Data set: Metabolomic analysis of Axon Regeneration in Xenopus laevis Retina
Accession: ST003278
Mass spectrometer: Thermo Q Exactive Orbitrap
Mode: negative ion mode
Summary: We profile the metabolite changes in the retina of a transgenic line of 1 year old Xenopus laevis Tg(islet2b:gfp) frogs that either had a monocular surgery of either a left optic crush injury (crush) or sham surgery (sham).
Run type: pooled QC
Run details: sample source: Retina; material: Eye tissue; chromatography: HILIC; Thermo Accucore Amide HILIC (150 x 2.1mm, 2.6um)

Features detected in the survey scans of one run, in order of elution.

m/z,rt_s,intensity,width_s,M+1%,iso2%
387.078,97,1.1e4,6,-,-
163.846,97,1.1e4,5,-,-
170.883,97,1.1e4,6,-,-
368.084,97,1.0e4,5,-,-
241.906,97,1.0e4,12,-,-
269.746,97,9.5e3,4,-,-
218.881,97,8.8e3,6,-,-
247.833,97,8.8e3,6,-,-
121.943,97,7.8e3,4,-,-
179.841,97,7.3e3,18,-,-
302.151,97,7.2e3,15,-,-
199.810,97,7.2e3,9,-,-
103.919,97,7.1e3,8,-,-
249.892,97,6.8e3,14,-,-
198.889,97,6.7e3,10,-,-
87.714,97,6.7e3,6,-,-
184.902,97,6.6e3,4,-,-
112.997,97,6.0e3,7,-,-
195.838,97,5.1e3,5,-,-
317.732,97,4.8e3,7,-,-
437.023,97,4.8e3,20,-,-
82.971,98,8.4e4,7,-,-
89.023,98,5.6e3,10,-,-
146.965,102,1.0e5,4,-,-
129.975,102,9.6e4,4,-,-
137.008,102,8.5e4,4,-,-
257.819,102,8.4e4,4,-,-
164.004,102,7.9e4,24,-,-
189.931,102,7.6e4,4,-,-
180.972,102,7.4e4,4,-,-
209.833,102,7.3e4,4,-,-
173.084,102,7.1e4,4,-,-
224.803,102,6.6e4,6,-,-
277.131,102,6.6e4,4,19,-
255.822,102,6.3e4,4,-,-
180.899,102,6.0e4,4,-,-
222.811,102,5.8e4,4,-,-
207.918,102,5.6e4,4,-,-
178.976,102,5.3e4,14,-,-
263.115,102,4.9e4,4,-,-
248.960,102,4.6e4,4,-,-
105.959,102,4.1e4,4,-,-
128.958,102,4.1e4,4,-,-
248.802,102,3.7e4,32,-,-
143.864,102,3.5e4,4,-,-
146.938,102,3.3e4,4,-,-
161.875,102,3.2e4,4,-,-
259.816,102,2.9e4,4,-,-
236.080,102,2.9e4,4,-,-
179.902,102,2.5e4,4,-,-
112.982,102,2.3e4,16,-,-
231.931,102,2.3e4,4,-,-
273.827,102,2.1e4,4,-,-
316.948,102,2.1e4,12,-,-
287.078,102,2.1e4,4,-,-
381.160,102,2.1e4,4,-,-
186.863,102,2.0e4,10,-,-
275.824,102,2.0e4,9,-,-
190.003,102,2.0e4,10,-,-
110.975,102,1.9e4,4,-,-
199.886,102,1.9e4,4,-,-
192.928,102,1.9e4,4,-,-
175.980,102,1.8e4,4,-,-
199.799,102,1.8e4,13,-,-
237.886,102,1.8e4,5,-,-
182.896,102,1.6e4,4,-,-
196.892,102,1.6e4,18,-,-
215.868,102,1.5e4,4,-,-
387.078,102,1.5e4,4,-,-
166.004,102,1.5e4,4,-,-
211.946,102,1.4e4,5,-,-
177.844,102,1.4e4,5,-,-
156.872,102,1.4e4,5,-,-
258.916,102,1.4e4,4,-,-
163.838,102,1.3e4,4,-,-
161.849,102,1.3e4,4,-,-
163.846,102,1.2e4,10,-,-
235.077,102,1.2e4,15,-,-
222.803,102,1.2e4,9,-,-
389.120,102,1.1e4,8,-,-
275.906,102,1.1e4,24,-,-
253.843,102,1.0e4,4,-,-
259.766,102,1.0e4,5,-,-
250.800,102,9.8e3,5,-,-
211.830,102,9.5e3,19,-,-
210.949,102,9.5e3,16,-,-
181.837,102,8.6e3,12,-,-
133.991,102,8.4e3,22,-,-
112.997,102,7.7e3,12,-,-
301.100,102,7.1e3,27,-,-
245.752,102,6.9e3,14,-,-
188.857,102,6.5e3,17,-,-
395.140,102,6.2e3,7,-,-
116.020,102,6.1e3,10,-,-
172.095,102,5.2e3,9,-,-
227.824,102,4.9e3,10,-,-
789.416,103,5.1e3,13,-,-
172.083,105,2.3e4,8,-,-
227.794,106,1.1e5,24,-,-
129.975,106,1.0e5,7,-,-
